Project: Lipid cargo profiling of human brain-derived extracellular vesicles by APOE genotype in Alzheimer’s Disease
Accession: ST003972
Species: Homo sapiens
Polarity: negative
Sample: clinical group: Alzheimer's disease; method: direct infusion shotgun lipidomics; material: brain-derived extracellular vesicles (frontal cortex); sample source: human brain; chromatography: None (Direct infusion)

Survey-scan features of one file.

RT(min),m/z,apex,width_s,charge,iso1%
0.99,815.566,2.6e5,24,-,-
0.99,852.578,2.2e5,18,1,53
0.99,931.521,2.2e5,14,-,-
0.99,920.653,2.2e5,24,-,-
0.99,759.520,1.3e5,20,-,-
0.99,801.550,1.2e5,24,-,-
0.99,776.560,1.1e5,20,-,-
0.99,768.516,9.5e4,7,-,-
0.99,810.568,9.4e4,15,-,-
0.99,826.518,9.3e4,15,-,-
0.99,626.953,8.3e4,3,-,-
0.99,818.535,1.4e5,21,-,-
1.02,942.811,1.1e5,21,1,55
1.04,619.418,9.7e4,4,-,-
1.05,725.497,2.3e5,4,-,-
1.11,903.645,3.5e5,12,-,-
1.11,714.500,9.0e4,4,2,74
1.12,892.536,1.3e5,15,-,-
1.12,587.502,1.3e5,15,-,-
1.12,654.561,8.4e4,13,-,-
1.15,789.550,4.0e6,16,-,-
1.15,904.621,8.2e5,37,-,-
1.15,816.578,5.3e5,13,-,-
1.15,802.562,2.8e5,13,-,-
1.15,809.554,2.5e5,13,-,-
1.15,893.624,2.3e5,16,-,-
1.15,909.552,1.8e5,12,-,-
1.15,580.327,1.8e5,12,-,-
1.15,842.594,1.7e5,13,1,48
1.15,791.559,1.4e5,13,-,-
1.15,876.626,1.4e5,17,-,-
1.15,938.836,1.2e5,15,-,-
1.15,771.519,1.2e5,13,1,46
1.15,826.490,9.3e4,14,-,-
1.15,918.667,8.8e4,13,-,-
1.16,770.531,3.9e5,12,-,-
1.16,800.546,2.6e5,12,-,-
1.16,820.515,1.7e5,16,-,-
1.17,744.557,1.3e5,12,-,-
1.18,558.285,2.0e5,12,-,-
1.18,803.565,1.6e5,15,-,-
1.18,765.528,8.2e4,10,-,-
1.21,847.648,2.9e5,16,1,24
1.21,763.554,1.4e5,15,-,-
1.21,727.549,1.2e5,12,-,-
1.22,862.638,1.1e5,14,1,62
1.23,906.637,8.7e5,16,-,-
1.23,849.550,3.0e5,12,-,-
1.23,933.656,1.8e5,16,-,-
1.23,878.606,1.4e5,12,-,-
1.23,864.652,1.3e5,15,-,-
1.23,846.642,1.2e5,17,-,-
1.23,847.555,1.2e5,15,-,-
1.23,867.597,1.2e5,6,-,-
1.23,810.567,1.1e5,12,-,-
1.23,851.529,8.1e4,5,-,-
1.23,823.534,7.9e4,8,-,-
1.24,916.657,5.2e5,16,-,-
1.24,747.520,4.6e5,13,-,-
1.24,812.548,4.5e5,13,-,-
1.24,845.649,2.7e5,15,-,-
1.24,858.524,2.1e5,12,-,-
1.24,841.582,1.5e5,37,-,-
1.24,786.569,1.5e5,12,-,-
1.24,588.495,1.1e5,15,-,-
1.24,905.660,1.1e5,16,-,-
1.24,762.523,1.1e5,15,-,-
1.24,844.536,8.3e4,14,-,-
1.24,794.570,8.1e4,16,-,-
1.25,792.534,2.0e5,12,-,-
1.27,768.533,1.4e6,12,1,43
1.27,765.570,1.0e6,12,-,-
1.27,822.581,4.5e5,15,1,46
1.27,863.660,2.9e5,15,-,-
1.27,820.566,2.3e5,12,-,-
1.27,793.601,1.8e5,16,1,44
1.27,739.535,8.2e4,16,-,-
1.28,858.661,1.6e5,17,-,-
1.28,834.624,1.4e5,17,1,64
1.28,602.520,1.4e5,15,-,-
1.28,846.662,1.3e5,12,1,32
1.28,850.563,1.3e5,3,1,58
1.28,889.675,1.0e5,28,-,-
1.28,845.568,9.4e4,10,-,-
1.33,736.507,8.2e4,15,-,-
1.38,642.948,8.4e4,9,-,-
1.41,724.991,1.7e5,5,-,-
1.47,824.576,2.0e5,4,-,-
1.47,846.642,1.3e5,4,-,-
1.47,826.557,9.8e4,10,-,-
1.47,792.555,9.4e4,3,-,-
1.47,874.656,1.1e5,14,-,-
1.49,736.507,8.7e4,28,-,-
1.49,659.948,8.2e4,4,1,59
1.57,699.499,1.9e5,16,-,-
1.58,713.998,1.6e5,9,-,-
1.59,739.006,9.3e4,7,-,-
1.60,793.601,2.0e5,10,-,-
1.60,824.577,1.7e5,10,-,-
1.60,728.014,1.3e5,12,-,-
1.60,600.514,3.2e6,10,1,41
1.60,795.553,1.7e6,10,-,-
1.60,598.499,9.8e5,10,1,41
1.60,904.621,8.3e5,10,-,-
1.60,628.546,8.0e5,10,-,-
1.60,769.537,6.7e5,10,-,-
1.60,844.646,5.8e5,10,-,-
1.60,822.582,5.5e5,10,-,-
1.60,572.483,5.2e5,10,1,41
1.60,586.498,3.5e5,54,-,-
1.60,820.566,2.8e5,14,1,49
1.60,737.539,2.6e5,10,-,-
1.60,629.493,2.5e5,10,1,49
1.60,725.496,2.4e5,9,-,-
1.60,849.644,2.2e5,10,-,-
1.60,748.525,2.0e5,16,-,-
1.60,834.624,1.7e5,14,-,-
1.60,631.546,1.4e5,7,-,-
1.60,588.495,1.3e5,18,-,-
1.60,737.496,1.2e5,7,-,-
1.60,775.534,1.2e5,16,-,-
1.60,762.523,1.1e5,14,-,-
1.60,872.677,1.1e5,8,-,-
1.60,889.674,9.6e4,15,-,-
1.60,751.530,9.6e4,8,1,46
1.61,587.320,1.0e5,10,-,-
1.61,876.939,8.1e4,8,-,-
1.62,712.990,2.0e5,21,-,-
1.62,802.524,1.6e5,23,1,50
1.62,619.418,1.2e5,12,-,-
1.62,627.477,8.4e4,7,-,-
1.62,976.933,7.9e4,10,-,-
1.63,786.532,1.7e6,17,-,-
1.63,840.577,2.5e5,16,-,-
1.63,724.488,1.8e5,23,-,-
1.63,806.534,1.7e5,10,-,-
1.63,908.644,1.4e5,20,-,-
1.63,860.944,1.3e5,9,-,-
1.63,723.983,1.1e5,12,-,-
1.63,711.481,1.0e5,23,-,-
1.64,920.653,2.7e5,10,-,-
1.64,893.624,2.1e5,10,1,33
1.64,772.552,9.4e4,9,-,-
1.64,844.537,9.3e4,15,-,-
1.69,602.517,6.3e5,2,-,-
1.74,768.570,1.4e5,16,-,-
1.74,764.558,8.0e4,4,-,-
1.75,766.574,4.6e5,6,-,-
1.75,657.580,9.1e4,16,-,-
1.75,877.630,8.3e4,6,-,-
1.95,725.478,1.0e5,15,-,-
1.95,842.936,8.7e4,11,-,-
1.96,587.502,1.3e5,29,-,-
1.96,601.500,1.2e5,29,-,-
1.96,853.581,1.2e5,5,-,-
1.96,826.518,1.1e5,3,-,-
1.96,819.520,9.0e4,4,-,-
1.96,654.561,8.5e4,17,-,-
1.96,914.506,8.1e4,8,-,-
1.97,592.950,1.0e5,7,-,-
1.97,740.013,8.3e4,8,-,-
1.97,870.516,8.1e4,4,-,-
1.97,794.952,8.0e4,5,-,-
2.03,794.570,9.6e4,24,1,52
2.03,854.556,8.0e4,12,-,-
2.04,768.533,1.3e6,44,-,-
2.04,679.509,2.9e5,44,-,-
2.04,861.644,2.4e5,36,-,-
2.04,793.601,1.9e5,29,-,-
2.04,602.520,1.7e5,23,-,-
2.04,874.656,1.4e5,28,-,-
2.04,722.515,8.0e4,7,-,-
2.05,655.509,1.2e5,7,1,48
2.05,901.548,1.1e5,7,-,-
2.10,850.561,1.0e5,36,-,-
2.10,821.536,9.5e4,4,-,-
2.17,797.568,9.9e4,8,-,-
2.19,820.566,2.6e5,29,-,-
2.19,790.538,1.6e5,9,-,-
2.19,774.546,1.5e5,34,-,-
2.19,684.609,1.5e5,28,-,-
2.19,560.592,8.2e4,20,-,-
2.20,767.522,1.8e5,29,-,-
2.20,818.534,1.7e5,11,-,-
2.20,778.578,1.7e5,20,-,-
2.20,832.516,1.3e5,10,-,-
2.20,898.546,1.2e5,12,-,-
2.20,900.626,1.1e5,18,-,-
2.20,762.508,9.5e4,10,-,-
2.20,701.533,9.5e4,40,-,-
2.20,865.505,8.5e4,6,-,-
2.24,792.557,9.3e4,11,1,63
2.26,841.582,1.6e5,16,-,-
2.26,736.406,9.9e4,8,-,-
2.26,949.568,8.5e4,12,-,-
2.31,574.479,1.7e5,28,-,-
2.31,849.663,8.3e4,18,-,-
2.43,739.006,1.0e5,7,1,49
2.43,881.502,9.0e4,14,-,-
2.44,562.589,7.9e4,45,-,-
